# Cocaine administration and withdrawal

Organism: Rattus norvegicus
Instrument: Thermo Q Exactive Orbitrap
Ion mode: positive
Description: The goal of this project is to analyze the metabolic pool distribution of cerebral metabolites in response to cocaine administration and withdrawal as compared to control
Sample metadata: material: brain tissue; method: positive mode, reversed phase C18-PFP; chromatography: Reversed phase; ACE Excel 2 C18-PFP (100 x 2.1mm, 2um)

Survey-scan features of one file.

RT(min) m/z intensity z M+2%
0.51 146.2 8.5e5 - -
0.54 178.9 1.9e5 - -
0.54 164.8 5.3e5 - -
0.54 166.1 2.8e5 - -
0.54 232.8 2.4e5 - -
0.55 122.9 8.0e6 1 14
0.55 150.9 3.6e6 1 17
0.55 105.1 1.7e6 1 -
0.55 136.9 1.0e6 - -
0.55 220.9 5.3e5 1 -
0.55 138.1 3.0e5 - -
0.55 121.1 2.1e5 - -
0.55 304.6 1.8e5 - -
0.55 149.0 1.6e5 - -
0.56 218.8 1.6e6 - -
0.56 103.3 6.4e5 - -
0.56 139.0 5.0e5 1 -
0.56 166.9 4.9e5 - -
0.56 219.9 4.8e5 - -
0.56 133.0 4.6e5 1 20
0.56 119.1 4.0e5 - -
0.56 89.2 2.9e5 - -
0.56 234.8 1.9e5 1 28
0.58 147.2 3.6e6 1 -
0.60 185.1 2.7e5 - -
0.61 290.9 1.9e5 - -
0.61 494.7 1.8e5 1 29
0.61 562.7 1.6e5 - -
0.62 168.9 5.3e5 - -
0.62 107.1 5.3e5 - -
0.62 191.0 5.1e5 1 15
0.62 207.0 3.6e5 - -
0.62 274.9 2.7e5 - -
0.62 342.8 2.1e5 - -
0.62 258.9 2.1e5 - -
0.62 358.9 1.8e5 - -
0.62 326.8 1.7e5 - -
0.62 510.7 1.7e5 1 -
0.62 578.7 1.5e5 1 -
0.62 194.1 3.2e5 - -
0.63 213.1 4.9e5 - -
0.63 84.2 3.2e5 - -
0.63 197.2 2.2e5 - -
0.63 100.1 1.7e5 - -
0.63 175.2 7.2e6 1 1
0.63 156.2 1.6e6 1 -
0.63 266.2 2.1e5 1 -
0.64 104.2 2.0e7 1 3
0.64 224.1 5.4e5 1 -
0.64 151.1 4.3e5 - -
0.64 170.1 3.2e5 - -
0.65 215.0 2.6e5 - -
0.65 134.1 1.8e5 - -
0.65 133.2 1.6e5 - -
0.65 90.1 1.8e7 1 -
0.65 184.1 7.0e5 - -
0.65 216.1 6.2e5 1 -
0.65 179.0 3.5e5 - -
0.66 277.1 8.5e5 1 -
0.66 270.0 4.9e5 1 -
0.66 208.9 1.9e5 1 -
0.66 258.2 5.2e6 1 2
0.66 162.2 3.7e6 1 -
0.66 120.1 2.5e6 1 -
0.66 132.2 2.7e5 - -
0.66 299.9 1.9e5 1 -
0.66 294.8 1.9e5 1 -
0.66 333.7 1.6e5 - -
0.67 148.1 1.1e7 1 2
0.67 334.7 5.5e5 1 -
0.67 327.7 2.9e5 1 17
0.67 306.9 2.8e5 1 -
0.68 198.1 6.8e5 1 5
0.68 252.1 4.8e5 - -
0.68 169.2 3.7e5 - -
0.68 349.8 2.1e5 1 18
0.68 248.1 1.9e5 - -
0.69 166.1 1.5e6 1 7
0.69 285.9 9.8e5 1 5
0.69 278.9 7.2e5 1 12
0.69 170.1 4.5e5 1 5
0.69 205.2 3.4e5 1 -
0.69 465.6 1.6e5 - -
0.70 118.2 7.3e5 1 -
0.70 285.1 2.4e5 - -
0.70 99.1 2.0e5 1 10
0.71 146.2 8.8e5 1 -
0.71 440.8 5.4e5 1 6
0.71 191.0 4.6e5 - -
0.71 282.1 3.2e5 1 10
0.71 173.1 3.2e5 - -
0.71 514.8 2.6e5 1 8
0.72 93.1 1.9e7 1 1
0.72 110.2 1.6e6 - -
0.72 684.8 8.8e5 1 10
0.72 124.9 8.4e5 - -
0.72 360.0 6.4e5 1 -
0.72 310.1 4.9e5 1 3
0.72 153.0 4.6e5 - -
0.72 127.1 3.8e5 1 17
0.72 782.7 3.4e5 1 17
0.72 324.9 1.9e5 1 -
0.72 185.0 2.9e6 1 -
0.72 104.2 1.6e6 1 -
0.72 111.0 1.5e6 - -
0.72 701.7 3.7e5 1 9
0.73 203.2 1.5e6 1 -
0.73 157.2 9.6e5 1 -
0.73 124.3 2.2e5 - -
0.74 207.8 6.7e5 1 -
0.74 457.9 5.1e5 1 9
0.74 162.2 4.4e5 - -
0.74 176.0 2.1e5 - -
0.74 116.1 3.9e7 1 -
0.74 230.9 2.8e6 1 -
0.74 222.0 3.5e5 - -
0.74 230.3 2.7e5 - -
0.74 337.0 2.1e5 - -
0.74 207.1 1.9e5 - -
0.78 272.0 1.4e6 1 3
0.79 508.8 8.5e5 1 4
0.79 525.7 3.2e5 - -
0.79 255.0 1.6e5 - -
0.80 198.1 3.9e5 1 -
0.80 758.7 3.0e5 1 12
0.81 175.1 2.1e6 - -
0.82 522.0 9.3e5 1 6
0.82 504.7 2.6e5 1 -
0.82 486.8 2.4e5 - -
0.83 168.1 2.3e5 - -
0.83 306.1 3.0e5 1 2
0.84 176.2 1.1e6 1 -
0.85 255.1 2.2e6 1 2
0.86 135.1 1.7e5 - -
0.87 150.1 1.1e6 1 24
0.87 198.1 1.5e5 - -
0.89 666.8 8.5e5 1 8
0.89 228.2 3.8e5 1 -
0.89 683.3 1.6e5 - -
0.89 683.9 7.4e5 1 9
0.91 278.1 7.8e5 1 4
0.91 160.2 3.6e5 1 -
0.91 219.2 1.8e5 1 -
0.91 102.2 1.8e5 - -
0.91 145.2 2.3e5 - -
0.92 136.1 2.0e5 - -
0.92 433.9 1.6e5 1 8
0.93 141.1 1.6e5 1 -
0.94 174.1 5.4e5 1 7
0.94 666.8 3.5e5 - -
0.95 784.0 1.3e6 1 9
0.96 118.1 5.2e7 1 -
0.96 234.8 1.8e6 1 1
0.96 177.9 1.6e5 - -
0.96 234.1 2.9e5 - -
0.98 146.1 8.8e5 1 -
0.98 244.0 4.6e5 1 -
0.98 486.9 1.7e5 1 -
1.02 130.1 1.2e6 1 -
1.02 113.1 5.3e5 - -
1.02 104.2 3.8e5 - -
1.02 217.2 2.3e5 1 -
1.03 189.1 2.5e5 1 -
1.03 245.1 2.4e5 1 23
1.04 324.0 2.9e5 1 4
1.05 828.9 8.5e5 1 9
1.05 846.0 7.5e5 1 12
1.06 256.1 1.9e5 1 -
1.07 170.1 9.0e6 1 1
1.07 998.0 3.2e5 1 7
1.07 204.2 2.5e5 1 -
1.08 91.1 3.3e5 - -
1.09 130.2 3.6e5 - -
1.10 336.9 6.1e5 1 -
1.10 504.4 3.2e5 1 -
1.10 176.1 2.5e5 1 13
1.10 672.4 2.3e5 1 8
1.10 185.1 1.7e5 - -
1.10 124.1 1.4e6 - -
1.11 153.1 2.1e7 1 5
1.11 304.8 2.0e5 1 -
1.12 150.1 9.3e6 1 -
1.12 297.7 3.1e5 1 9
1.12 102.2 2.9e5 - -
1.13 149.1 2.0e6 - -
1.14 280.1 4.8e6 1 3
1.14 166.0 1.4e6 1 4
1.14 247.2 4.3e5 1 -
1.14 123.1 3.2e5 - -
1.14 131.1 2.4e5 - -
1.14 230.2 1.9e5 1 -
1.14 137.1 1.7e6 1 -
1.14 114.2 5.7e5 1 -
1.14 148.4 1.6e5 - -
1.16 93.1 1.1e6 1 -
1.17 990.9 2.8e5 - -
1.20 282.2 2.5e5 1 5
1.23 739.2 3.4e5 - -
1.23 316.2 3.4e5 - -
1.23 747.6 2.9e5 - -
1.23 756.2 2.0e5 1 -
1.24 819.9 3.0e5 1 8
1.24 828.6 2.8e5 1 -
1.24 738.9 2.0e5 - -
1.24 837.3 1.9e5 1 -
1.24 739.7 1.8e5 - -
1.24 748.2 1.6e5 - -
1.24 829.2 1.6e5 - -
1.25 901.3 3.0e5 1 -
1.25 909.8 2.2e5 1 -
1.26 202.2 3.0e5 1 16
1.26 305.0 2.4e5 1 -
1.27 153.1 2.0e6 1 -
1.27 312.1 4.7e5 1 8
1.27 281.9 2.4e5 1 -
1.27 259.0 2.3e5 1 -
1.27 304.8 1.7e5 1 -
1.27 348.1 5.1e5 1 4
1.27 124.1 4.3e5 - -
1.27 107.2 3.1e5 - -
1.27 221.1 2.5e5 1 -
1.27 391.0 2.5e5 1 -
1.27 139.0 2.2e5 - -
1.28 130.1 6.4e5 - -
1.29 225.1 2.0e6 1 4
1.29 223.1 1.6e5 - -
1.29 162.0 1.6e5 - -
1.29 241.2 2.4e5 - -
1.30 288.8 2.1e5 1 -
1.31 233.2 3.0e5 1 11
1.31 374.1 2.2e5 - -
1.31 190.1 1.9e5 1 -
1.32 488.7 6.2e5 1 3
1.32 429.0 2.5e5 - -
1.32 375.0 2.2e5 - -
1.32 488.0 1.8e5 - -
1.33 186.1 6.4e6 1 1
1.33 429.8 1.1e6 1 4
1.33 673.0 3.3e5 - -
1.33 245.1 1.2e6 1 -
1.33 182.1 1.9e5 1 -
1.35 118.1 8.2e5 - -
1.36 196.1 6.1e5 1 14
1.37 119.1 4.2e5 1 -
1.37 136.1 2.0e5 - -
1.37 174.2 1.7e5 - -
1.37 238.1 7.2e5 1 -
1.38 181.1 2.1e5 - -
1.38 245.2 1.8e5 - -
1.39 145.1 6.9e5 1 -
1.39 386.0 1.8e5 1 12
1.40 346.0 4.9e5 1 -
1.40 260.2 3.7e5 1 -
1.40 164.1 1.6e5 1 -
1.42 135.1 2.2e5 - -
1.42 152.1 1.6e5 - -
1.43 268.1 2.1e5 1 -
1.45 132.1 4.1e7 1 1
1.45 262.8 2.5e6 1 2
1.45 252.1 6.4e5 1 -
1.45 86.2 5.1e5 1 -
1.45 537.9 3.7e5 1 -
1.45 191.9 1.6e5 1 -
1.45 262.1 4.3e5 - -
1.45 276.0 3.6e5 1 -
1.48 284.0 1.2e6 1 -
1.48 268.9 1.9e6 1 2
1.48 536.8 1.5e6 1 5
1.48 402.7 1.2e6 1 4
1.48 551.8 6.5e5 1 7
1.49 135.1 2.0e7 1 1
1.49 402.1 4.6e5 - -
1.49 89.3 1.7e5 - -
1.50 399.7 1.5e6 1 -
1.50 265.9 1.2e6 1 -
1.50 399.1 3.4e5 - -
1.50 132.2 4.5e7 1 -
1.50 262.8 1.9e6 1 -
1.50 86.3 3.5e5 - -
1.50 265.2 2.5e5 - -
1.55 159.1 3.7e5 1 -
1.57 126.2 2.8e5 - -
1.58 194.2 1.7e5 - -
1.58 212.1 1.6e5 1 -
1.58 294.1 4.5e6 1 3
1.59 180.2 6.3e5 1 -
1.61 371.1 4.5e5 1 -
1.61 288.1 2.6e5 1 -
1.62 285.0 2.2e5 1 -
1.64 162.1 1.9e5 - -
1.64 183.1 1.9e5 - -
1.65 145.2 3.9e5 - -
1.67 198.1 2.7e5 - -
1.67 285.0 2.3e5 1 -
1.72 416.7 2.2e5 - -
1.72 209.1 7.9e6 1 1
1.72 298.0 2.8e5 1 -
1.72 416.9 2.5e5 - -
1.75 283.0 1.6e5 1 -
1.79 290.1 2.4e5 1 -
1.83 413.9 2.1e5 1 7
1.84 173.2 6.6e5 - -
1.84 360.1 2.8e5 1 -
1.84 174.2 2.1e7 1 1
1.84 347.0 6.5e5 1 2
1.84 346.3 2.4e5 - -
1.85 247.2 2.9e5 - -
1.86 339.0 3.9e5 1 -
1.86 166.1 4.4e7 1 1
1.86 330.9 2.5e6 1 3
1.86 330.2 3.7e5 - -
1.86 120.3 3.6e5 1 -
1.87 441.7 1.8e5 1 -
1.88 198.1 3.3e6 1 1
1.91 328.1 2.5e6 1 -
1.91 360.2 2.6e5 1 -
1.93 455.6 2.3e5 - -
1.95 520.0 3.6e5 1 9
1.95 196.0 3.7e5 1 -
1.97 249.2 6.3e5 1 -
2.01 220.2 4.2e6 1 2
2.01 384.1 1.4e6 1 -
2.03 358.0 1.4e6 1 5
2.03 374.9 8.2e5 1 5
2.04 473.3 3.3e5 - -
2.04 714.9 3.2e5 1 11
2.04 630.9 3.0e5 - -
2.04 374.2 1.9e5 - -
2.05 342.0 1.7e5 1 -
2.05 316.3 1.7e5 1 -
2.05 512.4 1.6e5 - -
2.05 386.2 1.8e5 1 11
2.07 189.2 2.2e5 1 -
2.07 418.0 2.3e5 1 -
2.07 419.9 2.0e5 1 -
2.09 438.9 4.2e5 - -
2.12 469.4 9.2e5 - -
2.12 625.6 7.0e5 - -
2.12 375.8 3.0e5 - -
2.12 625.0 1.9e5 - -
2.13 162.0 2.4e5 - -
2.15 316.1 4.4e5 1 -
2.17 367.1 9.1e5 1 5
2.19 210.1 1.6e7 1 2
2.19 419.0 7.5e5 1 8
2.19 418.4 4.0e5 - -
2.19 196.1 2.7e5 - -
2.20 414.0 5.9e5 1 -
2.21 413.2 1.9e5 - -
2.21 205.1 3.2e7 1 1
2.21 408.9 2.9e6 1 5
2.21 188.2 4.3e5 1 -
2.21 301.3 4.1e5 1 -
2.22 223.2 2.1e5 1 -
2.22 707.0 2.8e5 1 -
2.22 288.3 1.7e5 1 9
2.23 471.8 4.5e5 1 -
2.26 431.2 2.1e5 - -
2.28 464.9 7.7e5 - -
2.28 696.6 3.6e5 1 5
2.28 316.2 1.6e5 1 -
2.30 301.3 1.1e6 1 3
2.30 459.6 3.1e5 - -
2.30 612.6 2.0e5 - -
2.30 368.0 1.6e5 - -
2.32 253.3 1.8e5 - -
2.34 507.8 1.6e5 1 -
2.35 130.2 3.0e6 1 -
2.39 146.2 3.0e5 1 -
2.43 626.1 1.9e5 1 15
2.44 237.1 1.6e5 1 -
2.44 114.2 4.7e5 1 -
2.44 300.2 3.5e5 - -
2.46 261.2 1.9e5 - -
2.47 596.3 2.4e5 - -
2.48 359.4 1.6e5 1 -
2.49 440.3 3.8e5 - -
2.50 435.9 3.1e5 - -
2.50 653.1 1.9e5 - -
2.51 469.6 1.3e6 - -
2.52 703.6 7.5e5 1 -
2.52 197.1 7.0e5 - -
2.52 227.2 2.3e5 - -
2.52 198.1 1.9e5 - -
2.52 704.1 2.0e5 - -
2.53 416.2 8.8e5 1 9
2.54 169.2 7.3e6 - -
2.54 170.2 2.0e6 1 -
2.54 186.0 1.6e6 - -
2.54 336.7 6.1e5 - -
2.54 187.0 5.0e5 1 -
2.54 359.0 4.8e5 1 22
2.54 598.2 2.6e5 - -
2.54 415.5 1.6e5 - -
2.55 168.2 1.3e6 - -
2.55 352.9 6.0e5 - -
2.55 573.9 2.1e5 - -
2.55 374.9 1.9e5 1 6
2.56 368.0 6.7e5 - -
2.56 273.9 1.7e5 1 -
